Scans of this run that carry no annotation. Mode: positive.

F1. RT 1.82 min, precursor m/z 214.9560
109.0976;595 116.1041;643 131.9151;440 136.0362;444 142.9055;427 155.0327;452
157.0093;404 177.1319;1000 189.1263;627 192.9836;484 198.0366;522 199.0509;476
200.0289;722 201.0419;968

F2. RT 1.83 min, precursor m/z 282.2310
86.0338;898 88.0535;1000 95.8627;337 124.0417;307 130.0015;674 172.8649;409
194.9144;307 196.0189;310 198.9714;832 213.8932;349 223.8705;421 228.2200;331
251.9117;410 258.7859;403

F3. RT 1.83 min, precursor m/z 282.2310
81.0736;363 109.1034;635 172.8688;355 198.0289;408 198.9669;830 199.0336;968
210.0472;295 213.8882;1000 216.1391;355 220.9949;703 222.0801;499 240.9904;491
248.2357;529 263.0441;499

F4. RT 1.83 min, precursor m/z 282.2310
141.9803;464 149.1372;373 156.9609;335 172.8621;1000 197.8927;310 213.8875;317
216.9776;357 232.0717;659 239.9889;335 240.0058;395 240.9980;355 241.8845;723
265.2512;325 266.9975;833

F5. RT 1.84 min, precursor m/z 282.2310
184.9092;507 185.0421;422 190.8723;524 198.9687;509 201.8580;698 202.9246;578
203.0569;440 213.8860;578 213.8951;441 215.8825;879 225.8962;612 241.0437;371
241.9861;1000 266.9930;534

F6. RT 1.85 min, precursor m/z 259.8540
85.1214;141 133.0019;1000 155.1031;200 177.9557;172 178.9754;239 196.0182;146
197.0310;177 204.9458;169 205.0517;126 215.0099;125 216.1632;232 225.0456;203
242.0915;121 243.0913;222

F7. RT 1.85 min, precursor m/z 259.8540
120.0862;130 133.0014;1000 134.0043;220 160.9599;110 169.9145;136 179.9521;342
189.1566;139 199.0063;391 199.0292;116 204.9523;185 229.0363;145 232.2330;130
243.0080;220 243.0476;125

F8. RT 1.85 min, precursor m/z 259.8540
132.9938;819 133.0034;1000 160.9645;232 177.9599;165 196.0244;251 198.0399;283
201.0658;225 202.0877;168 220.9300;143 225.1518;340 241.0361;187 242.0335;190
243.0449;311 245.2297;184

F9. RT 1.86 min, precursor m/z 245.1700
93.0692;169 144.9176;239 147.1145;118 149.1304;110 188.9079;1000 206.9186;332
207.0222;230 207.8543;116 209.9975;285 210.9854;167 226.1563;120 227.9996;268
230.2133;184 232.9701;139

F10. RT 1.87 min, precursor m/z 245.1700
161.1349;197 175.1480;238 187.9094;393 188.9043;1000 188.9167;200 203.0947;389
206.0087;262 206.9158;881 209.9990;578 211.0019;228 211.0262;250 213.0499;225
228.0033;435 229.0340;389

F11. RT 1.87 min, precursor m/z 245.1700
140.0281;259 144.9183;236 149.1337;128 161.1365;170 162.1432;246 163.1485;164
166.0059;177 176.9272;154 185.0506;157 188.8988;211 188.9089;1000 206.9160;661
221.1789;223 228.0422;161

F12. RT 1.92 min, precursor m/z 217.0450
133.9306;827 137.8649;1000 141.0152;343 149.1309;345 155.0271;353 155.0648;493
156.1302;303 157.0047;472 178.9551;412 183.9300;387 196.0495;662 199.0265;993
199.0688;683 201.0344;419

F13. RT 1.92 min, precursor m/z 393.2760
111.0370;354 173.1253;200 174.9708;192 211.0294;208 236.9965;385 245.9439;231
282.9616;319 303.1916;235 311.1649;1000 319.9716;323 338.9343;292 349.0612;282
349.1837;227 355.2433;238

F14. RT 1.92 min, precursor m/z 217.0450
116.1096;617 136.9300;502 141.0152;559 150.0533;491 164.0497;491 169.0013;971
178.0859;502 180.0308;651 183.0344;536 184.0173;538 190.0922;400 198.0415;1000
199.0676;719 201.0431;765

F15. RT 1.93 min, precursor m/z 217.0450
91.0535;526 133.9227;588 133.9363;683 135.1158;758 139.0302;623 142.9068;648
155.0718;526 157.0788;550 183.9335;843 199.0144;997 199.0291;649 199.0909;452
201.0320;720 201.0485;1000

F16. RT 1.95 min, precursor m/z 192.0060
67.9609;436 79.0930;385 95.0996;547 101.0454;435 108.0265;427 109.9443;427
145.0142;581 148.0771;1000 150.0817;792 174.0351;791 174.0611;705 174.1480;957
176.0285;487 177.0490;380

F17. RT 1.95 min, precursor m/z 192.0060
126.0176;489 128.0223;887 136.0559;442 137.1008;432 148.0699;756 148.0838;666
153.0166;478 156.1363;409 174.0337;852 174.0562;683 175.0602;580 176.0400;1000
178.0823;487 190.0867;432

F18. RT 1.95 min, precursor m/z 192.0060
108.9581;814 117.0591;557 120.0307;547 122.0581;482 138.0202;579 153.0067;921
155.0324;686 156.0269;1000 163.0819;714 174.0352;911 176.0513;411 176.1094;474
177.0638;633 178.0854;401

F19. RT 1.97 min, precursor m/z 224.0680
97.9688;577 124.8957;292 141.9589;259 142.9063;532 165.0538;285 165.9198;200
183.0245;161 183.9340;1000 187.0286;275 204.9481;175 206.0439;182 206.0793;191
208.0744;180 210.0031;244

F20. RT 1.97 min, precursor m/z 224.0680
93.0672;454 97.9665;638 121.0634;484 124.8964;405 137.9584;185 139.9787;303
141.9591;242 142.9047;832 165.0610;214 183.0227;260 183.9304;1000 187.0203;166
206.0803;342 207.9915;173

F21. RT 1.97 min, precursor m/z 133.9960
53.9680;384 58.9207;457 79.0543;288 96.9613;771 102.9231;316 106.0677;795
108.0460;1000

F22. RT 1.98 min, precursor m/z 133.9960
80.0469;260 91.0517;68 93.0587;310 94.9643;68 96.9607;841 106.0591;106
107.0471;107 107.0575;169 108.0444;1000 108.0802;102 116.0502;162 116.9805;106
118.0284;83 131.0635;375

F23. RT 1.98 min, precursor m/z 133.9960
78.0394;457 78.9552;267 79.0522;299 79.0607;450 94.0636;336 94.9679;345
96.9641;379 107.0610;939 107.0694;223 108.0437;1000 118.0218;293 118.0636;284
121.0904;354 128.9459;284

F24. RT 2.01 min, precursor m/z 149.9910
66.9100;347 69.9005;291 70.8895;437 74.8793;246 77.8954;773 103.9721;319
106.9159;302 108.0431;666 110.9596;302 121.0306;1000 122.0612;814 131.0096;414
134.0619;330 136.0374;773

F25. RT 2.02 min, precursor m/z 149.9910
70.9427;306 92.0579;224 96.0410;192 105.0313;633 108.0412;426 110.0593;223
111.9666;1000 114.0904;245 121.0259;306 122.0583;815 123.0585;184 131.0162;413
131.0725;181 136.0424;301

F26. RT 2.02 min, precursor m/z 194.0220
52.9688;406 75.9803;539 109.9742;485 113.9622;742 123.0854;459 130.0680;694
134.0616;336 135.0478;491 138.0681;341 148.0751;712 152.0637;376 155.0265;333
176.0685;1000 177.0950;336

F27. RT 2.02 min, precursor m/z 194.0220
113.9659;623 135.0426;246 138.9661;347 148.0781;573 149.0743;323 152.0678;917
153.0236;258 157.0109;302 168.9862;359 176.0721;863 177.0906;497 178.0880;306
180.0756;317 181.0198;1000

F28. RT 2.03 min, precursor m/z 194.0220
78.9981;376 105.0693;450 111.9793;591 135.0409;441 135.0487;493 136.0728;542
148.0765;759 150.0957;1000 154.9339;510 155.0281;678 168.1470;423 176.0765;806
178.0898;668 179.0922;423

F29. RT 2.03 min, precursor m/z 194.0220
114.9514;328 134.0581;486 135.0400;218 135.0510;251 137.0910;196 148.0756;614
152.0706;328 155.0099;422 155.0286;235 157.0133;208 166.0814;294 176.0713;1000
178.0837;561 179.0716;774

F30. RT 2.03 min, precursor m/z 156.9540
109.0525;1000 110.0595;73 116.0505;65 116.9769;211 126.0440;79 128.0303;117
133.0544;50 138.0179;160 139.0064;169 140.1455;58 141.0418;140 142.0730;117
142.9965;60 143.0582;67

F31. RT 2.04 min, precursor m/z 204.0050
122.0563;139 125.0199;202 134.0620;166 135.0053;172 143.0279;175 146.0539;211
161.0958;151 162.9992;421 163.0545;427 166.9600;511 186.0522;1000 187.0188;279
188.0703;526 189.0364;335

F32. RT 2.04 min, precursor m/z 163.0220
91.0533;56 108.0458;344 118.0652;45 120.0429;118 122.0571;143 124.9588;150
125.9556;57 133.0596;48 136.0758;1000 137.0830;105 138.0813;42 146.0659;48
147.0779;67 148.0430;93

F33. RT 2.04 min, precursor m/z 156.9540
74.0958;37 106.9888;126 106.9988;53 109.0536;1000 109.0761;43 110.0213;90
114.9641;72 116.9739;206 117.0121;52 128.0685;35 130.0752;47 131.0907;136
141.0401;218 142.9051;138

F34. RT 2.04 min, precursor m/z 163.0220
108.0419;115 108.0518;77 109.0567;44 120.0416;92 122.0604;38 124.0763;40
135.0930;97 136.0759;1000 137.0777;93 145.0762;33 146.0944;41 148.0369;130
148.0715;45 149.0862;68

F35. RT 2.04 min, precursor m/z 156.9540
94.0322;54 106.0619;87 109.0522;1000 109.1198;51 110.0567;105 116.9777;156
120.0146;105 128.0357;84 132.0426;63 138.0167;189 138.0305;48 140.0519;101
141.0201;197 141.0467;75

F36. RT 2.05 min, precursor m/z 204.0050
103.0514;362 134.0024;214 143.0236;225 146.0577;258 146.9720;262 150.0397;262
160.0787;317 164.0741;585 165.0057;217 166.9606;399 168.9974;465 185.0403;328
186.0526;1000 187.0125;654

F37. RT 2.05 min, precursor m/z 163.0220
93.0548;49 108.0440;147 118.0658;23 122.0621;64 124.0367;21 130.0639;44
134.0618;104 134.0910;38 135.0901;21 136.0227;62 136.0766;1000 137.0754;52
148.0412;50 148.0732;30

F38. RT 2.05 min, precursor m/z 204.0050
119.0820;241 143.0281;468 152.0527;295 159.0517;238 160.0770;555 163.0615;254
164.9814;400 166.9543;400 176.0693;245 186.0544;1000 187.0207;604 188.0669;336
189.0791;262 190.0920;280

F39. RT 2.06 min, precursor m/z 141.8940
60.9867;150 79.0011;27 99.9638;42 100.9575;36 102.0127;1000 103.0575;28
112.0358;43 116.0501;61 120.0212;82 123.0464;48 126.8709;21

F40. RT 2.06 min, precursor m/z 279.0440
198.0317;61 201.0464;1000 202.0468;158 242.0238;72

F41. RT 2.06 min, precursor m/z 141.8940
60.9875;68 61.0271;72 61.0695;61 100.0385;45 100.9610;22 102.0131;1000
102.1367;30 103.0235;21 103.9561;236 104.9625;31 114.0591;40 116.9721;50
124.9173;22 127.0508;40

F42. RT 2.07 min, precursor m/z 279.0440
171.9976;52 201.0459;1000 202.0507;127 241.0326;51

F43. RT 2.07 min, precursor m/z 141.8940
60.9883;271 78.9964;122 100.9570;100 102.0136;1000 102.9544;57 113.0466;33
114.0470;44 120.0252;33 123.0675;87 136.0507;45 140.0663;36

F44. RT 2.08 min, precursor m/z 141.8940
60.9860;87 98.9579;38 102.0136;1000 102.0473;23 117.0656;20 117.0993;28
118.9657;20 120.0248;43 126.0276;46 127.0414;27 128.0669;27

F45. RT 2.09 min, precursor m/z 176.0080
96.9619;106 106.9920;118 116.9757;209 130.0648;159 132.0449;109 136.0783;206
150.0552;149 151.0971;91 154.8372;91 159.0257;87 159.0555;1000 160.0604;202
160.0802;95 170.8769;115

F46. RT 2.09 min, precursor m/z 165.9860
96.9647;204 109.0518;198 120.0455;487 122.0622;142 123.0668;247 127.0592;128
128.9510;297 136.0752;254 137.0798;910 148.0397;453 148.0785;295 148.1613;128
150.0527;1000 150.0603;336

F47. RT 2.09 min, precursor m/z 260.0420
133.0046;940 138.0967;279 173.1565;285 181.0051;267 182.9747;588 198.0369;449
200.0355;273 201.0782;1000 204.9518;370 216.2274;333 220.9781;333 232.0489;394
241.0406;291 243.0521;412

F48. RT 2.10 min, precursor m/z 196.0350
73.0630;144 106.9929;283 113.0191;154 113.9666;162 116.9759;1000 138.9677;179
140.0407;177 150.0888;409 155.0282;304 157.0110;623 157.9856;193 158.0059;344
178.0913;574 180.0645;153

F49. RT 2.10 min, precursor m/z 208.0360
123.0650;314 126.9465;631 143.0190;564 151.0403;280 152.0704;560 162.0921;349
167.9682;314 169.0060;403 169.0369;455 171.0229;524 190.0893;1000 192.0676;344
192.1024;381 194.0764;340

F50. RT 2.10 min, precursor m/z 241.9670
87.0435;370 96.0472;378 102.0910;820 136.0645;584 158.9034;395 182.1312;617
183.9282;815 184.0158;510 203.0046;370 204.9496;708 206.9397;403 223.0221;1000
227.0533;362 228.0704;432

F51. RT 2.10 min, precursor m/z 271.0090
123.9871;366 164.0597;312 192.0716;373 212.1185;396 214.0419;648 229.0326;470
229.0760;317 230.9945;396 234.0034;358 253.0298;449 253.0480;1000 254.1414;442
256.0400;472 257.1299;655

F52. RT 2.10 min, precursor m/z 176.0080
106.9969;142 123.1026;118 130.0645;97 132.0430;145 133.0540;124 133.9774;111
134.0616;148 136.0753;181 148.0763;101 150.0555;83 150.0926;125 159.0556;1000
160.0456;120 160.0593;251

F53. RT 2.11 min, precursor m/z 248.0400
106.0296;196 118.0635;350 132.0745;254 160.0751;366 162.0544;197 163.0359;213
174.0531;162 188.0702;1000 188.9093;345 202.0851;363 204.0978;234 210.0719;228
230.0829;406 230.1442;250

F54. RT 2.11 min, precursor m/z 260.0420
132.9980;1000 136.0114;333 155.0170;873 176.0566;339 181.9733;451 200.1120;350
204.9538;312 213.0435;312 216.0393;561 217.0317;485 217.0920;326 219.0233;723
220.9730;612 238.8982;554

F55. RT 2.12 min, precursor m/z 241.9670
154.0182;394 162.0527;252 175.0209;500 179.0264;596 185.0008;288 187.1135;303
203.0097;742 204.9393;369 207.0415;278 223.0230;1000 223.1873;242 226.0697;429
227.0179;813 227.0506;414

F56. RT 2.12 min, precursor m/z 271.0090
130.9844;659 137.0266;591 137.9639;534 170.0480;489 177.0529;716 184.9931;947
190.9678;693 210.0711;523 212.1833;1000 215.0152;545 229.0255;523 243.1780;875
252.0688;625 255.0929;568

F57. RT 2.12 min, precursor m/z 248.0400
108.0439;718 163.0331;371 163.9836;336 179.0239;426 187.0975;443 188.0723;1000
188.9001;479 188.9111;399 192.9775;446 202.0877;778 203.0132;426 206.9138;522
207.0197;748 230.0846;366

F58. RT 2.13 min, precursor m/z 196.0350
106.9873;242 106.9970;335 113.9629;170 115.0008;177 116.9773;1000 125.0744;221
150.0882;228 155.0285;267 156.0220;157 157.0068;245 158.0058;556 178.0499;187
178.0874;458 180.0646;164

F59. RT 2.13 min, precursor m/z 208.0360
125.0174;342 138.9600;537 139.0256;307 147.0751;355 148.0754;435 162.0865;417
164.0703;486 168.0655;558 169.0065;412 176.0730;299 186.0428;303 190.0885;1000
192.0697;315 192.1025;979

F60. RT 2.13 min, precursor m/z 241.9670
122.0594;402 137.0587;345 171.0353;480 175.0171;1000 183.9336;530 186.0885;614
187.0129;298 200.1059;345 201.0621;480 203.0196;936 204.0594;351 206.0917;287
224.0956;363 227.0883;298

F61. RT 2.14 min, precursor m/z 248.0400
144.9171;858 150.0938;835 163.0328;472 164.0419;619 164.9824;546 178.9213;420
188.9057;795 198.1588;426 202.0886;557 205.9835;432 207.0236;1000 209.0357;555
211.0112;419 230.0835;705

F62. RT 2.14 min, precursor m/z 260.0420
79.0566;410 106.0114;425 132.9997;1000 154.0060;746 157.0467;522 163.0836;575
164.0694;388 176.0596;344 179.0383;470 181.9175;418 196.9794;560 220.0390;457
223.0232;486 246.0788;440

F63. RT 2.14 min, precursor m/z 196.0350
100.0379;178 106.9926;331 109.0530;212 113.9615;198 116.9781;1000 134.0606;157
138.0530;173 155.0303;225 157.0065;237 158.0021;292 165.0749;154 178.0492;639
178.0864;475 180.0635;225

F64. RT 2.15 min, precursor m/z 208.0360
126.9505;502 134.0571;616 148.0417;611 149.0450;539 150.0533;980 152.0737;523
162.0929;749 166.0884;630 167.9729;428 169.0077;662 183.1487;451 190.0841;1000
192.1028;487 194.0777;669

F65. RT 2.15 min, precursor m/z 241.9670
111.0450;305 142.9022;589 143.0411;432 156.0623;242 157.0079;431 175.0158;620
175.0266;349 183.9345;423 187.0179;285 200.0724;234 201.0393;224 203.0140;1000
205.0023;232 223.0259;335

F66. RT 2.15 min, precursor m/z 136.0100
80.0324;205 94.9643;183 96.9606;1000 108.0444;649 108.0777;223 110.9387;191
117.0395;245 130.0803;169

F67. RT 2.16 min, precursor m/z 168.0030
86.0205;89 88.9823;98 96.9581;198 108.0437;551 109.0524;364 122.0264;148
123.0623;119 126.0553;1000 126.0748;146 127.0591;99 128.9510;244 130.0104;646
150.0545;232 150.0899;106

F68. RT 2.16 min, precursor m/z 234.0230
122.0614;240 123.0533;181 151.0349;240 162.0904;241 164.0733;276 194.9511;372
195.0237;1000 196.0185;256 197.0367;314 216.0599;271 219.0524;278 219.0892;201
219.1137;266 220.1322;178

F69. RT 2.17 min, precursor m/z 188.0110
130.9952;473 131.0715;320 133.0527;1000 145.0543;252 145.0736;257 145.1003;216
146.0623;744 147.0607;317 149.0760;427 150.0892;553 170.0477;249 170.0614;243
173.0704;680 174.0471;226

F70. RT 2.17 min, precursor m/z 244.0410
108.0439;351 122.0596;285 136.0643;621 164.9754;1000 167.1101;301 171.0204;218
182.9793;196 185.0044;170 188.0697;538 188.9019;372 202.0874;717 205.9934;634
208.0145;232 230.0871;403

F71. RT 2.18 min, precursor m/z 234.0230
143.9991;379 152.9623;239 169.0091;216 176.0689;636 187.0185;312 190.0901;758
194.9560;264 195.0313;649 196.0204;302 216.0984;261 217.0922;236 218.0793;1000
219.0541;223 220.0929;366

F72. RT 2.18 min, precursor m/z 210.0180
126.9455;529 127.0325;358 152.0658;692 152.0780;927 168.0648;683 169.0062;492
170.9878;296 171.0270;391 172.0156;314 178.0509;781 192.1036;446 194.0249;355
194.0804;1000 195.0903;240

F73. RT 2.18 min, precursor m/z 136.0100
80.0454;223 80.0543;267 89.0404;215 94.0393;362 96.9611;702 98.9605;327
107.0684;426 108.0440;431 110.0543;250 119.0371;347 123.0679;1000 132.9868;288
134.0564;146 136.0084;259

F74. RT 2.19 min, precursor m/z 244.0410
122.0671;150 123.0473;267 160.0744;507 164.9736;1000 188.0625;183 189.0726;157
205.9943;367 206.9139;231 207.0257;248 226.0888;277 228.0491;200 228.0885;175
230.0817;405 231.0859;201

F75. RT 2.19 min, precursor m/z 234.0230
122.0603;345 150.9655;376 151.0393;380 166.9563;389 190.0878;320 196.9862;357
197.0373;282 215.0532;477 216.1054;509 217.0937;544 218.0793;1000 218.1192;460
219.0497;301 220.0554;640

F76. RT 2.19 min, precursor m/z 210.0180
119.0755;408 124.8899;322 126.0574;270 129.0089;280 131.9296;433 152.0690;1000
165.0750;326 166.0841;495 167.9699;308 169.0059;937 171.0238;893 178.0455;462
186.0846;520 192.0983;383

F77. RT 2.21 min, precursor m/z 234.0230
176.0666;531 178.0521;309 190.0891;1000 192.0986;300 192.9810;319 195.0245;718
197.0298;643 204.0962;385 208.0989;247 217.0998;340 218.0858;292 219.0548;250
220.0545;425 220.0961;309

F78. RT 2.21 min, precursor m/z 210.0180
126.0599;436 126.9538;607 130.9959;539 134.0605;559 150.0512;512 152.0692;989
155.0296;423 169.0042;771 169.0398;680 171.0295;709 173.0427;430 182.1123;559
191.0900;633 194.0826;1000

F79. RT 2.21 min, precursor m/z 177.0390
56.9271;343 107.0734;311 108.0475;900 113.0104;291 131.0560;342 134.0589;541
136.0766;630 147.0665;468 148.0733;848 150.0891;1000 158.0589;352 159.0893;353
160.0757;421 162.0567;532

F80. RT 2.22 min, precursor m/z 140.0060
77.0396;131 80.0174;156 94.0663;118 95.0492;41 98.9621;63 100.0241;60
100.9610;69 102.0141;1000 105.0329;88 107.0375;49 122.0613;710 123.0621;89
125.0454;62 125.0538;49

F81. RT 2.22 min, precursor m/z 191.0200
93.0567;240 133.0529;197 145.0700;209 146.0675;213 147.0216;283 147.0965;265
149.0693;307 150.0553;330 152.0059;308 153.0236;1000 154.0027;316 173.0715;665
174.0558;201 176.0683;244

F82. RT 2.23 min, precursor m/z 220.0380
108.0447;261 137.0280;278 146.0588;249 148.0740;261 159.0748;251 164.0692;1000
166.0441;447 178.0851;338 181.0205;457 192.1024;642 201.0451;350 202.0491;366
202.0849;389 204.0701;515

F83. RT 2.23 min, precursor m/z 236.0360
148.0842;430 163.0969;523 167.1213;312 176.0684;637 177.0515;1000 190.0822;481
192.0975;525 194.9696;422 195.0096;491 195.0307;361 217.0970;418 218.0782;456
220.0523;877 220.0974;517

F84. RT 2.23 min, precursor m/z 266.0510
70.9765;354 169.0966;533 172.0746;334 177.9844;608 180.0071;311 180.9215;359
180.9964;374 188.0693;409 197.0928;533 211.1107;1000 222.0725;394 248.0908;973
249.0895;473 252.1168;339

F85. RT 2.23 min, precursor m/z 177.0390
108.0444;1000 121.0769;575 149.1076;728 159.0931;610

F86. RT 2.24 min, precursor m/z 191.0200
86.0620;626 131.0600;253 134.0511;905 135.0451;292 146.0599;344 147.0695;250
148.0757;567 149.0681;1000 150.0584;235 162.0949;590 164.0870;239 173.0717;823
175.0200;273 176.0729;428

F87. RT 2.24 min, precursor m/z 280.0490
136.0619;43 201.0464;1000 202.0507;123 239.0610;62 240.9507;40 241.0510;45
262.1091;36 280.0505;69

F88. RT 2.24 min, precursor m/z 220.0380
108.0433;135 136.0644;284 137.0181;113 148.0787;139 162.0549;314 163.0470;152
164.0703;1000 175.0827;127 176.0729;312 179.0283;124 201.0494;211 202.0519;225
204.0714;126 206.0789;137

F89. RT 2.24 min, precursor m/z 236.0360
134.0631;405 148.0676;853 176.0638;382 178.0757;360 190.0825;644 192.0853;614
192.1027;753 195.0235;663 200.0736;433 206.0798;616 218.0813;1000 220.0889;577
220.1026;393 222.0770;680

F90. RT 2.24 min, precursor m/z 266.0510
142.0932;317 183.0227;572 211.1064;1000 222.1295;343 223.9242;330 224.0885;271
225.0410;484 226.9949;544 229.0609;400 248.0895;489 249.1308;426 250.1080;440
251.0423;259 251.0615;401

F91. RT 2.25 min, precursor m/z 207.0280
125.0198;174 135.0632;167 147.0726;120 160.0634;115 160.0751;122 162.0598;194
162.0805;1000 163.0803;183 164.0701;167 166.9600;119 167.0298;228 188.0676;376
190.0841;294 192.1036;259

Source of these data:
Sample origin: Lecanicillium psalliotae
Mass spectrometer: Xevo TQ MS
Strain: H35
Medium: coffee
Dataset: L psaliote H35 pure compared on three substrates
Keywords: Hyperparasite fungi
